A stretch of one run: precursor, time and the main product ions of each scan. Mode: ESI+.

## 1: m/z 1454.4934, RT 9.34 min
                  m/e    relative abundance
             136.0756                    22
             137.9025                    20
             189.0581                    26
             235.7900                    25
             262.9939                    28
             320.9902                    27
             332.8795                    30
             383.4501                    28
             430.1669                    29
             609.4375                    33
             673.2773                    27
             920.8037                    30
             935.2362                    29
            1264.7334                    58
            1448.5631                    38
            1452.7042                    55
            1452.9412                   100

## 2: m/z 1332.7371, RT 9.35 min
                  m/e    relative abundance
             134.9220                    43
             151.1728                    37
             207.1336                    43
             236.8769                    61
             369.1252                    60
             473.9236                    57
             504.8932                    67
             761.4368                    65
             769.1916                    64
             817.6810                    60
            1215.4077                    59
            1221.0848                   100
            1298.7395                    81
            1313.0144                    73
            1326.2440                   100
            1328.8722                    76

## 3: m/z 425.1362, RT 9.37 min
                  m/e    relative abundance
             196.1438                     4
             425.1358                   100

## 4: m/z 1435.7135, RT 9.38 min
                  m/e    relative abundance
             167.0919                    33
             251.1634                    34
             294.9363                    33
             391.7820                    38
             393.3050                    34
             404.2606                    40
             472.1994                    33
             496.4714                    35
             574.2923                    38
             732.8710                    35
             963.2061                    35
            1222.5116                    36
            1408.3334                    42
            1428.3965                    49
            1431.3481                    91
            1431.6290                    45
            1433.1796                    47
            1433.8209                   100

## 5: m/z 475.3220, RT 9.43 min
                  m/e    relative abundance
              81.0699                    62
              95.0856                    68
             105.0698                    63
             107.0855                    63
             109.1011                    76
             119.0856                    58
             133.1010                    63
             135.1169                    62
             144.1828                    57
             147.1165                    88
             150.1361                    55
             161.1323                   100
             189.0920                    59
             202.1662                    60
             219.1030                    78
             220.1062                    73
             242.1984                    55
             458.3144                    99

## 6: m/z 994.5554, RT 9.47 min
                  m/e    relative abundance
             117.0711                     6
             355.2799                    28
             373.2905                   100
             391.3012                    11
             408.3275                   100
             426.3383                     6

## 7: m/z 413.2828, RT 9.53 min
                  m/e    relative abundance
              66.9981                    10
              72.4959                    11
              91.1519                    11
             178.2969                   100
             178.3063                    17
             207.7688                    10
             340.1635                    35

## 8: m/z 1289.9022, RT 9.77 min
                  m/e    relative abundance
             148.0809                   100
             171.0767                     4
             174.0738                     4
             178.9853                     4
             210.8607                     5
             243.7483                     5
             356.1209                     5
             567.2662                     5
             755.4672                     5
            1036.2018                     5
            1254.0646                     6
            1281.5822                     5

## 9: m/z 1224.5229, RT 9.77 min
                  m/e    relative abundance
             118.8997                     5
             148.0779                   100
             148.0854                    26
             261.8259                     7

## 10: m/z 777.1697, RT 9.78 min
                  m/e    relative abundance
             119.0863                     8
             143.9801                     9
             145.0876                    10
             148.0758                    45
             148.0831                   100
             206.0958                    11
             217.8096                    12
             363.7861                    12
             375.1657                    15
             403.7677                    13
             498.4512                    13

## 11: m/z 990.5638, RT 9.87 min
                  m/e    relative abundance
              98.9267                     5
             107.1479                     7
             113.1176                     7
             113.9437                     6
             114.8462                     8
             123.1219                     8
             127.8954                     7
             127.9466                     7
             141.8405                     8
             160.0968                     7
             168.8051                     8
             215.1795                    11
             371.2946                   100
             389.3074                    16
             406.3318                    61
             630.8648                    12

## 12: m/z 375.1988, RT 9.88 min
                  m/e    relative abundance
             139.0215                     6
             151.0215                     4
             155.0164                     5
             179.0528                    16
             180.0562                    12
             195.0839                     5
             196.0875                     6
             211.0791                    15
             212.0824                    15
             288.1137                     7
             303.1374                     6
             316.1453                     7
             320.1401                    15
             344.1766                    62
             359.2001                   100

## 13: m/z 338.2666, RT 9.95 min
                  m/e    relative abundance
             178.2918                    12
             178.3015                    94
             338.2671                   100

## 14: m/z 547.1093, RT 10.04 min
                  m/e    relative abundance
             119.0856                    13
             120.0887                     9
             132.9048                   100
             183.8122                     6
             538.2784                     7
             547.1082                     7

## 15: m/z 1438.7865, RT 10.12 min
                  m/e    relative abundance
             152.1808                    53
             167.8508                    49
             169.8438                    50
             171.8134                    49
             220.9912                    55
             231.9543                    52
             306.2590                    58
             452.4526                    67
             580.4362                    67
             615.4083                    71
             992.7034                    58
            1309.0050                   100
            1431.3356                   100
            1436.2723                    85

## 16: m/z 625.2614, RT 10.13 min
                  m/e    relative abundance
             104.8586                     4
             116.9539                     4
             133.9534                     4
             150.8449                     4
             153.8180                     4
             247.1873                     4
             269.9272                     4
             276.1474                     4
             498.7507                     4
             539.1871                     5
             625.2611                   100

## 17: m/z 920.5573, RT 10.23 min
                  m/e    relative abundance
             105.0698                    52
             110.8785                    20
             121.0647                    63
             133.0856                    44
             141.0555                    23
             189.9299                    27
             193.2432                    25
             383.6601                    32
             458.5049                    33
             502.8953                    32
             903.5304                    46
             920.5526                   100

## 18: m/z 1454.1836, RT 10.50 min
                  m/e    relative abundance
             136.0760                    26
             153.1903                    23
             202.8876                    25
             205.1024                    30
             209.7559                    29
             248.0603                    35
             345.3094                    28
             478.6815                    35
             541.4156                    36
             678.5248                    34
             751.5929                    34
            1305.8365                   100
            1339.6434                    51

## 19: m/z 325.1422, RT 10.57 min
                  m/e    relative abundance
              61.4946                     5
              63.4803                     7
              74.1521                     5
              77.3717                     5
              83.2454                     5
              87.7508                     7
              88.5572                     5
             113.2514                     5
             115.3800                     6
             142.9383                    22
             178.3004                   100
             199.1971                     5
             325.1418                    22

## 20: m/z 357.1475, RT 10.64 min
                  m/e    relative abundance
              72.1499                     5
              93.6039                     4
             131.2917                     4
             162.4081                     4
             168.4749                     5
             178.2937                    16
             178.3037                    25
             202.5149                     5
             250.7252                     4
             269.9984                     4
             357.1468                   100

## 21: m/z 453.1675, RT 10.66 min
                  m/e    relative abundance
              77.8994                     5
             120.1347                     5
             135.9670                     5
             453.1671                   100

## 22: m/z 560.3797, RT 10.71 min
                  m/e    relative abundance
              87.0443                    70
              89.0599                    43
             103.0391                    83
             131.0698                    37
             182.2110                    31
             184.8508                    35
             191.0913                    31
             217.1193                    47
             276.7276                    34
             288.8479                    44
             289.8051                    34
             384.3020                    31
             387.0203                    33
             417.2135                    54
             511.0440                    31
             541.3437                    31
             543.3588                    36
             560.3800                   100

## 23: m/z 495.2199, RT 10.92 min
                  m/e    relative abundance
              74.0920                     6
              92.8593                     6
              95.0492                    12
             105.0334                   100
             106.0368                    19
             205.7834                     6
             264.9157                     6
             293.9842                     6
             357.0239                     6
             419.0233                     6
             441.1619                    10

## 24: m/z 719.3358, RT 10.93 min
                  m/e    relative abundance
              92.0284                    16
             110.9985                    15
             113.9483                    14
             128.8383                    13
             173.1929                    15
             252.1404                    15
             371.1658                    75
             429.0257                    17
             719.3398                   100

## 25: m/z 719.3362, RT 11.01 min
                  m/e    relative abundance
             107.9394                    23
             126.8497                    22
             371.1661                   100
             448.9919                    28
             547.8554                    28
             719.3439                    61

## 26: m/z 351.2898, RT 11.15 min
                  m/e    relative abundance
              76.8913                    38
             106.9404                    35
             133.1045                    50
             138.9570                    40
             333.2781                   100
             351.2887                    60

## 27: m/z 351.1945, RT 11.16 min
                  m/e    relative abundance
             122.8927                     5
             254.9919                     5
             333.2810                     6
             351.1940                   100

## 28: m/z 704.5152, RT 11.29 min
                  m/e    relative abundance
              85.1017                    20
              87.0445                    15
              89.0602                   100
              96.9156                     6
             117.0916                     9
             133.0869                    97
             141.1646                     8
             144.8756                     6
             177.1133                    41
             221.1400                     9
             273.2440                    11
             347.8054                     8
             368.0418                     8
             465.5526                     7
             547.3361                    24
             687.4950                    57
             704.5206                    99

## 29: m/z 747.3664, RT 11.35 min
                  m/e    relative abundance
             385.1813                    84
             426.2080                    10
             747.3726                   100

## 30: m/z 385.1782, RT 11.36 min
                  m/e    relative abundance
              86.0962                    19
             114.9427                    15
             125.3162                    16
             154.2550                    13
             169.2236                    15
             178.2939                    58
             178.3037                   100
             185.9415                    14

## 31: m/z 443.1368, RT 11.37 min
                  m/e    relative abundance
              80.9477                     7
             385.1789                   100
             443.1377                     6

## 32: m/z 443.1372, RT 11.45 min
                  m/e    relative abundance
              80.9478                     7
             134.9752                     5
             192.0611                     6
             241.8629                     5
             385.1783                   100
             443.1369                    10

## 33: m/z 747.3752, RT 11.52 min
                  m/e    relative abundance
             100.0346                     3
             176.8374                     4
             317.1959                     3
             378.0695                     3
             747.3757                   100

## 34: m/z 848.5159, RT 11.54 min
                  m/e    relative abundance
              89.0596                    36
             105.0698                   100
             121.8531                    27
             133.0859                    63
             164.9994                    32
             177.1117                    36
             225.1271                    54
             301.1988                    35
             321.9680                    36
             334.9276                    33
             603.5349                    33
             831.4858                    68
             848.5146                    91

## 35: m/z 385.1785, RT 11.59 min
                  m/e    relative abundance
              73.0705                    97
              75.9685                    93
             103.8914                    98
             239.9221                   100

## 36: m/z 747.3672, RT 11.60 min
                  m/e    relative abundance
             320.7519                     4
             385.1813                    84
             517.9653                     4
             747.3728                   100

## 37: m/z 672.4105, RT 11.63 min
                  m/e    relative abundance
             105.0698                    95
             112.0474                    44
             127.1711                    41
             132.8826                    48
             154.0203                    47
             155.2028                    51
             212.0107                    41
             222.0313                    48
             280.0529                    50
             399.0184                    49
             420.0158                    41
             500.6035                    44
             508.4430                    51
             514.2026                    46
             551.3204                   100
             611.1337                    46
             627.8570                    51
             655.3829                    68

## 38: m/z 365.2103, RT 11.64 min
                  m/e    relative abundance
              72.0236                     2
              93.9001                     2
              94.8995                     2
              95.0851                     3
             101.1409                     2
             242.7420                     2
             275.7933                     2
             302.3346                     2
             307.8140                     2
             337.7006                     2
             365.2104                   100

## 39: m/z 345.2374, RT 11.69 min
                  m/e    relative abundance
              62.9816                    14
             122.8534                     5
             138.1663                     5
             189.0170                     5
             198.0228                     6
             216.8548                     5
             295.2293                     5
             345.2376                   100

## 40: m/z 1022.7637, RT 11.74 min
                  m/e    relative abundance
             153.0533                    12
             162.0822                    10
             186.0598                    11
             188.7997                    12
             189.0505                    12
             238.9022                    14
             240.0564                    13
             256.2432                    15
             303.9437                    13
             325.8885                    15
             375.9640                    14
             403.0443                    14
             520.5089                    54
             521.5121                   100
             763.7373                    24
             952.8994                    16

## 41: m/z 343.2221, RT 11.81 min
                  m/e    relative abundance
             132.9147                    87
             190.0827                    89
             202.2268                    88
             213.1704                    92
             247.1885                   100

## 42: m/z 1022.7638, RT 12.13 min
                  m/e    relative abundance
             520.5084                   100
             538.5208                     6
             663.7584                     4
             762.7331                     9
             870.9983                     5

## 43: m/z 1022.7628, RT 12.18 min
                  m/e    relative abundance
             452.3271                     5
             520.5097                   100
             762.7331                    13

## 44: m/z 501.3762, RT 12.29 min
                  m/e    relative abundance
              70.0654                     3
             136.9056                     4
             148.0841                     4
             153.8921                     4
             164.8802                     4
             266.8308                     4
             335.4146                     4
             395.7751                     5
             405.1159                     4
             501.3762                   100

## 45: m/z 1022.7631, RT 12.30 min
                  m/e    relative abundance
             520.5098                   100
             538.5192                     4
             762.7335                    12

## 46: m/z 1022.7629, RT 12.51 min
                  m/e    relative abundance
             520.5094                   100
             762.7332                    15

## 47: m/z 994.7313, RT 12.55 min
                  m/e    relative abundance
             106.8961                     6
             169.1078                     9
             171.0431                    10
             358.0753                    12
             426.8620                    11
             485.4445                    10
             492.4769                    81
             506.4925                   100
             520.5067                    18
             734.6998                    28

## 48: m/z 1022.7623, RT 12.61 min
                  m/e    relative abundance
             520.5094                   100
             534.5243                     4
             762.7343                    12

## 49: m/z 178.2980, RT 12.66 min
                  m/e    relative abundance
              86.6905                     4
              90.7887                     3
             150.0673                     4
             158.5082                     4
             158.7565                     4
             178.2973                   100

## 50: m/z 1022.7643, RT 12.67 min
                  m/e    relative abundance
             520.5097                   100
             538.5213                     5
             762.7346                    15

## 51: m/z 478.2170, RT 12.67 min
                  m/e    relative abundance
              95.0490                    14
             105.0334                   100
             478.2178                    57

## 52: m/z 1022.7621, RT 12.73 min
                  m/e    relative abundance
             520.5096                   100
             762.7333                    14

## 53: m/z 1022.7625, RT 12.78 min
                  m/e    relative abundance
             520.5095                   100
             762.7334                    14

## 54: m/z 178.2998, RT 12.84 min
                  m/e    relative abundance
              75.9324                    70
             134.0966                    85
             139.0579                    86
             149.1201                   100

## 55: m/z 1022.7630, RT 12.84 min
                  m/e    relative abundance
             520.5095                   100
             534.5256                     6
             762.7342                    11

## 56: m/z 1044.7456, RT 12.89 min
                  m/e    relative abundance
             273.2917                     3
             283.0175                     4
             520.5114                     5
             542.4901                     5
             586.0308                     3
             784.7162                    63
             802.7267                    17
             882.6973                    10
            1044.7463                   100

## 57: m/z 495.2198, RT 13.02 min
                  m/e    relative abundance
              95.0490                    10
             105.0334                   100
             495.2208                    70

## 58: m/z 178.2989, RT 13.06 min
                  m/e    relative abundance
              50.9013                    42
              76.0681                    44
             130.8227                    47
             134.0962                   100
             149.1203                    68
             151.8990                    45

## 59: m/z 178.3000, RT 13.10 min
                  m/e    relative abundance
              51.0175                    35
              66.9011                    32
              76.8942                    35
              88.0850                    38
              94.9431                    34
             104.0896                    37
             106.9610                    33
             131.8366                    33
             134.0963                   100
             137.0002                    38

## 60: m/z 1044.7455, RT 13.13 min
                  m/e    relative abundance
             161.9014                     3
             192.9957                     3
             218.2569                     3
             250.7418                     3
             283.0185                     4
             409.4583                     3
             413.9780                     3
             439.4617                     3
             440.5214                     4
             520.5106                     4
             542.4918                     5
             580.5798                     4
             664.4406                     4
             784.7164                    66
             802.7260                    18
             882.6920                    11
            1039.2482                     4
            1044.7462                   100

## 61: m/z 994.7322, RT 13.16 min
                  m/e    relative abundance
             241.2111                     5
             263.8174                     5
             492.4773                    76
             506.4927                   100
             520.5079                    14
             582.0471                     6
             682.0348                     7
             734.7037                    30

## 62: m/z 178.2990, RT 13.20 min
                  m/e    relative abundance
              87.0378                    33
             122.9359                    37
             134.0963                   100
             149.1198                    41

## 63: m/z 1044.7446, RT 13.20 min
                  m/e    relative abundance
             116.0807                     2
             138.0270                     2
             159.2045                     2
             244.1920                     3
             283.0179                     3
             474.7878                     3
             520.5096                     4
             559.5226                     3
             622.4583                     5
             634.1902                     3
             784.7175                    51
             802.7278                     9
             882.6926                     5
             987.0995                     3
            1044.7479                   100

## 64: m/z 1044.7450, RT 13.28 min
                  m/e    relative abundance
             116.0804                     3
             283.0193                     3
             299.9489                     3
             450.7324                     2
             520.5095                     6
             542.4923                     5
             646.4694                     2
             784.7163                    57
             802.7270                    12
             882.6934                     8
            1044.7469                   100

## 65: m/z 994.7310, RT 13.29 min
                  m/e    relative abundance
             492.4773                    90
             506.4930                   100
             520.5087                    12
             542.6774                     5
             614.9484                     5
             632.2287                     6
             711.9891                     5
             734.7007                    21
             765.7019                     5
             925.4708                     5
             949.0981                     5
             951.2804                     6

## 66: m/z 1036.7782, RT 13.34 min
                  m/e    relative abundance
             534.5253                   100
             776.7503                    12

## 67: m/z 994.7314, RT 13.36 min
                  m/e    relative abundance
             492.4784                    83
             506.4939                   100
             510.4898                     6
             520.5103                    16
             734.7032                    28

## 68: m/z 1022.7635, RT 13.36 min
                  m/e    relative abundance
             520.5097                   100
             534.5255                     4
             762.7337                    14

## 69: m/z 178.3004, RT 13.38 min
                  m/e    relative abundance
             128.9341                    11
             134.0963                   100
             149.1198                    50
             155.0536                    19

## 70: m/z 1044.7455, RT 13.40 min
                  m/e    relative abundance
             283.0196                     6
             520.5095                     7
             622.4592                     5
             784.7160                    87
             802.7264                    17
             882.6934                    11
            1044.7465                   100

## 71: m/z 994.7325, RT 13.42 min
                  m/e    relative abundance
             492.4781                    82
             506.4938                   100
             520.5087                    13
             734.7027                    25

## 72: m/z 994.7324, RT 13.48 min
                  m/e    relative abundance
             492.4782                    89
             506.4939                   100
             520.5097                    21
             734.7030                    25

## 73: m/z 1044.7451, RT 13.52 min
                  m/e    relative abundance
             283.0199                     5
             520.5111                     6
             542.4940                     3
             622.4592                     5
             784.6334                     3
             784.7156                    71
             802.7266                    17
             882.6909                     8
            1044.7456                   100

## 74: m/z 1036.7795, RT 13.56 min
                  m/e    relative abundance
             534.5253                   100
             776.7495                    12

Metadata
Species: Bifidobacterium longum
Acquired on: Orbitrap Fusion Lumos
Preparation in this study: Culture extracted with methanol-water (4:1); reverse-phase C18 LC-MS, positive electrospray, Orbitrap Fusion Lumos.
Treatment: GR-7 (bile salt hydrolase inhibitor) with cholic acid and deoxycholic acid
Method: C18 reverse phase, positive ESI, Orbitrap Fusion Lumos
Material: culture
Time: 8 hours
Extract: methanol-water (4:1)
Study: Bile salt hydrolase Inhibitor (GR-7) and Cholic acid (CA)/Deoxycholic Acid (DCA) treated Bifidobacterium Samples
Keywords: Bifidobacterium, Bile Acids, GR-7
